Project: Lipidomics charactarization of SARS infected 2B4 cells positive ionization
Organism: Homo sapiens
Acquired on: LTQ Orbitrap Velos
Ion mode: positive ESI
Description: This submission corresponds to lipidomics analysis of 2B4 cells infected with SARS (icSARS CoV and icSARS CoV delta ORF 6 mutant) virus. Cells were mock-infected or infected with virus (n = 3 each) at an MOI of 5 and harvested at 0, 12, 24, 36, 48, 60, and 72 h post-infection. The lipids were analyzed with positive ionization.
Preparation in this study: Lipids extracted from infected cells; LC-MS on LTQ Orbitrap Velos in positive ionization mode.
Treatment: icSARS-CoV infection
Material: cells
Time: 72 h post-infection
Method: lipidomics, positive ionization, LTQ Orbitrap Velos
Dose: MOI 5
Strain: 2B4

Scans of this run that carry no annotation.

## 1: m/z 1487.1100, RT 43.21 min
308.085 16
718.669 5
768.740 8
775.654 16
796.897 5
884.712 96
902.785 15
910.733 100
926.693 7
967.954 6
1222.991 23

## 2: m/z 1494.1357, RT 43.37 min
734.642 91
748.664 13
760.648 100
774.677 14
917.720 5
943.734 6
1435.175 5

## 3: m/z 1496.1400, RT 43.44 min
734.636 54
735.660 89
736.665 48
748.753 5
749.715 12
750.638 5
760.659 57
761.642 100
762.655 58
774.686 7
775.692 15
776.766 7
917.813 2
918.739 5
919.787 3
944.871 6
945.850 4
1437.188 13

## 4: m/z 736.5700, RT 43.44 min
124.999 5
184.072 100
185.076 26
186.077 11

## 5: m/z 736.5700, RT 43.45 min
184.037 100
185.017 31
186.016 13

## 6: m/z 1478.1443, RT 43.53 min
692.630 8
716.712 2
717.668 4
718.643 100
732.663 10
734.652 8
744.669 15
760.644 73
761.594 6
762.704 2
774.627 12
786.672 6
901.706 3
943.767 8
1419.244 7

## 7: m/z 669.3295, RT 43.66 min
277.272 9
295.280 91
340.003 28
613.509 2
650.725 2
652.294 100

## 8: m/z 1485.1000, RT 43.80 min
691.660 13
718.800 40
719.448 21
725.521 23
731.633 44
733.839 16
735.676 20
736.577 16
748.719 100
749.705 18
750.739 44
769.703 21
781.788 17
782.740 41
795.924 28
884.593 26
910.748 18
1426.280 16

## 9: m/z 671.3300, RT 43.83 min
277.241 5
278.277 2
295.276 53
296.281 16
297.277 25
339.981 8
341.074 6
342.004 14
653.501 12
654.331 100

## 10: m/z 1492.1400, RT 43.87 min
706.632 19
720.738 3
730.731 3
731.673 6
732.622 100
734.609 6
746.684 13
758.711 5
760.626 91
761.661 8
762.723 3
774.667 17
786.664 26
800.756 4
915.793 4
943.735 12
944.818 4
1433.227 6

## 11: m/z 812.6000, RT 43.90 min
183.994 100
184.982 13
185.973 3
627.554 10
752.557 2

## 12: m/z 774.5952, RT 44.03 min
184.038 100
185.025 2
198.057 7
385.277 14
390.296 43
633.594 5
731.562 13
756.562 7

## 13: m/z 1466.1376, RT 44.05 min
705.784 6
706.628 100
720.635 12
732.619 18
734.646 13
748.698 3
760.639 80
761.623 9
762.641 3
774.657 17
889.611 4
943.786 14
944.765 3
1407.271 7

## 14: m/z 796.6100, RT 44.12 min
184.024 100
185.030 11
186.056 2
654.603 3
655.615 16

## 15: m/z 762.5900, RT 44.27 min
184.041 100
185.021 29
186.023 11
378.289 5

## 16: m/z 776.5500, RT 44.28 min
184.023 17
185.024 4
387.294 41
390.282 100
391.300 2
416.268 5
591.621 2
635.590 8
758.592 14

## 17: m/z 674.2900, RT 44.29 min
184.072 7
208.933 5
213.253 6
222.096 5
238.881 5
283.089 6
311.257 100
364.258 16
415.058 5
505.940 6
619.586 5
639.421 5
674.284 29

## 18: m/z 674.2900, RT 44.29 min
311.247 23
364.244 100
656.445 18
657.340 7

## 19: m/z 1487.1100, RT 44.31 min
692.640 30
693.712 40
706.659 56
707.747 46
718.744 100
719.701 72
732.787 20
745.507 24
768.638 59
769.741 69
770.816 45
771.824 45
780.682 34
784.707 23
795.779 65
884.656 75
910.590 56
1428.222 25

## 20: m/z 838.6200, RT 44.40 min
184.003 100
184.997 21
185.973 4
653.575 15

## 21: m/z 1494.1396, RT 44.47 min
732.618 8
733.642 13
734.601 94
735.452 3
748.649 12
760.631 100
761.594 14
762.693 6
774.649 17
845.805 2
917.721 7
943.703 6
1435.272 8

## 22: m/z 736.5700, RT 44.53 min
184.072 100
185.076 26
186.077 12

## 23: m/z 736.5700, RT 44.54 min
184.024 100
185.010 30
186.007 13

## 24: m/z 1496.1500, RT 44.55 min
733.712 4
734.658 47
735.640 83
736.628 46
748.659 11
749.708 12
750.731 10
760.673 47
761.676 100
762.665 60
763.649 4
774.682 9
775.697 14
776.714 8
918.808 5
944.717 5
945.867 3
1437.228 11

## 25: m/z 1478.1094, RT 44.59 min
692.636 12
706.671 3
717.725 6
718.646 100
719.646 3
720.717 3
732.634 15
734.665 6
744.647 10
760.662 67
761.731 6
762.772 3
771.709 3
774.736 14
786.672 9
901.832 4
943.846 13
1419.284 6

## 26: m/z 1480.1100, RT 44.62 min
693.656 9
706.655 27
718.658 46
719.638 89
720.659 87
732.646 31
733.699 10
734.661 31
745.671 11
746.708 24
748.666 28
760.624 100
761.706 51
762.737 42
774.735 29
775.821 15
944.775 12
1421.223 20

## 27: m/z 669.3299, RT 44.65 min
277.310 7
295.261 94
339.946 29
651.240 6
652.284 100

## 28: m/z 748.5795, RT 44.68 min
184.033 100
184.873 3
364.262 58
385.289 22
390.288 3
607.615 6
730.585 10

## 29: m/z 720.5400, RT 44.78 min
184.034 11
577.589 10
578.626 15
579.565 100
580.250 3

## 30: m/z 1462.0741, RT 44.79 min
577.628 15
603.554 37
692.735 82
706.696 29
718.649 100
730.563 45
731.229 13
732.630 52
744.641 60
746.738 26
758.777 26
770.696 60
772.725 11
784.908 23
876.089 16
884.817 19
911.784 15
1327.183 13

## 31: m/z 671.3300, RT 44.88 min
277.298 7
278.339 3
295.271 58
296.302 21
297.355 27
340.114 7
341.110 9
342.058 16
556.887 2
652.543 3
653.758 19
654.382 100

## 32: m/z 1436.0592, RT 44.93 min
308.107 8
577.562 30
692.813 16
704.634 26
706.723 11
716.730 12
717.765 18
718.710 100
730.822 12
732.712 75
744.708 31
745.759 14
758.967 9
760.734 13
799.618 11
884.733 11
915.808 20
916.747 26

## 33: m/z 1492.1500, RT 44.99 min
706.611 16
718.752 2
720.722 2
731.716 2
732.647 100
734.611 5
746.601 13
758.651 9
760.625 86
761.726 3
774.655 16
786.672 19
787.778 2
800.711 3
915.774 4
943.733 8
969.787 2
1433.146 7

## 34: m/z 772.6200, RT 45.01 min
184.035 100
185.005 16
186.006 5
603.558 5
631.578 5
729.539 23

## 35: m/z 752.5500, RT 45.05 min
359.277 3
360.272 4
361.281 4
363.321 6
364.267 10
365.274 13
366.258 7
387.299 3
388.310 6
389.317 5
390.295 22
391.307 5
392.307 14
393.308 17
394.325 10
611.585 100
612.236 3
734.602 14

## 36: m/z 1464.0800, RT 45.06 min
578.536 13
604.876 12
704.668 50
706.730 16
718.606 14
732.632 76
734.657 12
745.767 11
746.677 16
758.693 22
760.624 100
761.739 21
774.649 10
775.624 10
915.834 12
943.762 19
944.736 25
1405.228 11

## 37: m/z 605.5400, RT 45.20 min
135.078 10
137.097 5
149.086 8
151.102 5
163.159 4
165.141 4
247.204 19
248.228 15
249.218 6
265.247 100
266.239 93
267.231 33
321.292 19
322.278 17
323.272 9
530.532 18
531.524 18
549.453 14

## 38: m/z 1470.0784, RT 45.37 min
706.665 12
708.740 12
734.652 52
735.743 100
736.753 40
744.761 3
748.893 9
749.759 13
760.785 5
761.710 16
762.844 12
764.802 11
893.793 4
918.771 5
919.694 6
944.850 5
946.522 6
1411.335 14

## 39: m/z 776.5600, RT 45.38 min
93.070 2
95.085 3
119.085 2
184.073 100
185.076 20
186.077 9
292.298 2
387.287 13
390.273 4

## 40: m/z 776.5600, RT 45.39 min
184.055 29
185.057 7
186.039 3
359.266 5
364.274 17
387.320 35
390.302 100
391.311 3
392.380 3
413.348 9
416.333 6
418.334 22
591.707 6
635.601 12
758.629 20

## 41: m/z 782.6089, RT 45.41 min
184.070 100
599.578 14
627.612 3
641.638 8
723.568 78
724.452 2

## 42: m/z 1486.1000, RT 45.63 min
577.762 23
627.570 18
691.936 18
692.725 67
704.758 29
707.339 15
718.724 61
732.883 15
744.693 15
750.535 13
754.859 12
768.753 70
770.738 30
780.804 19
781.535 17
782.714 61
794.771 100
810.684 12

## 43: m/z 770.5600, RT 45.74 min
184.032 31
184.934 2
627.641 9
628.641 29
629.589 100
630.320 4

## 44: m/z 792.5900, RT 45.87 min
184.003 38
607.606 4
650.611 13
651.561 100
652.367 4
733.548 3
748.524 12
749.531 6

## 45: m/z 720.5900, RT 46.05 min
184.031 100
185.014 14
186.042 5
280.306 3
479.375 2
577.583 3
578.585 4
579.586 31
720.598 3

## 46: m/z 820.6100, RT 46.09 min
184.016 100
184.968 12
185.993 2
550.316 4
551.335 7
552.358 3
554.383 4
679.599 36

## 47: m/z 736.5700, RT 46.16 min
184.073 100
185.076 26
186.077 11

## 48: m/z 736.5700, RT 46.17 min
184.018 100
185.017 32
186.019 13
378.281 5
718.552 3

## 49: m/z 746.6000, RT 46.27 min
184.031 100
185.023 18
186.032 6
505.354 4
506.379 3
605.570 15

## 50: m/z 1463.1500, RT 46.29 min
718.636 95
719.637 90
720.529 2
732.734 13
733.654 11
744.645 95
745.651 100
746.413 4
758.652 14
759.671 15
760.680 2
901.692 6
902.767 8
927.805 6
928.721 7
943.789 2
1404.250 10

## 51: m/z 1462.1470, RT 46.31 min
718.631 93
732.671 12
744.657 100
745.705 2
758.666 13
901.788 6
927.786 7
1403.202 5

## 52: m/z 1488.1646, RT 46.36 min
718.623 9
744.615 100
745.318 3
758.710 14
770.628 10
927.674 8
1429.208 3

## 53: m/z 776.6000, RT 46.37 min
184.027 100
185.021 24
186.007 8
385.258 2
387.286 6
390.252 16
392.285 6
758.581 5

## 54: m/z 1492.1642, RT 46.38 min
718.612 86
732.635 26
734.743 2
744.651 31
745.627 11
746.654 19
747.743 13
748.668 29
758.694 4
760.701 16
761.608 3
762.712 5
774.639 100
788.676 14
901.698 4
927.735 2
957.723 10
1433.179 10

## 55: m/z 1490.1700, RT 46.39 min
718.690 6
719.655 9
720.640 5
744.650 83
745.637 96
746.659 100
758.660 15
759.670 15
760.644 15
770.688 6
771.658 10
772.650 8
927.712 7
928.740 6
929.719 8
1431.276 8

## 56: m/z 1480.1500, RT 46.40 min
718.624 52
719.616 88
720.634 54
732.620 11
733.642 12
734.631 20
735.622 16
736.681 9
744.626 8
745.666 18
746.644 22
760.641 61
761.646 100
762.633 49
774.620 14
775.671 14
944.711 9
1421.240 12

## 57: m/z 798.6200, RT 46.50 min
184.070 100
185.044 21
186.042 4
614.682 3
738.598 11
739.599 11

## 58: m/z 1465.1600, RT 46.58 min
718.638 49
719.663 65
720.647 36
721.640 17
732.743 8
733.675 12
744.650 16
745.668 38
746.688 100
747.660 82
759.671 6
760.662 12
761.668 11
901.698 5
902.730 8
929.744 5
930.743 6
1406.244 14

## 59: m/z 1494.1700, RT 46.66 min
718.664 45
719.648 71
720.632 59
733.669 20
734.651 55
745.660 36
746.667 88
747.695 74
748.682 100
749.671 42
750.714 25
760.663 72
761.694 24
762.729 22
774.655 63
775.637 87
776.663 47
1435.301 32

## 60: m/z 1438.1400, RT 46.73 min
692.681 5
718.630 71
719.629 100
720.640 85
732.667 11
733.661 15
734.652 13
746.676 4
901.728 5
902.770 7
903.768 7
1379.167 8
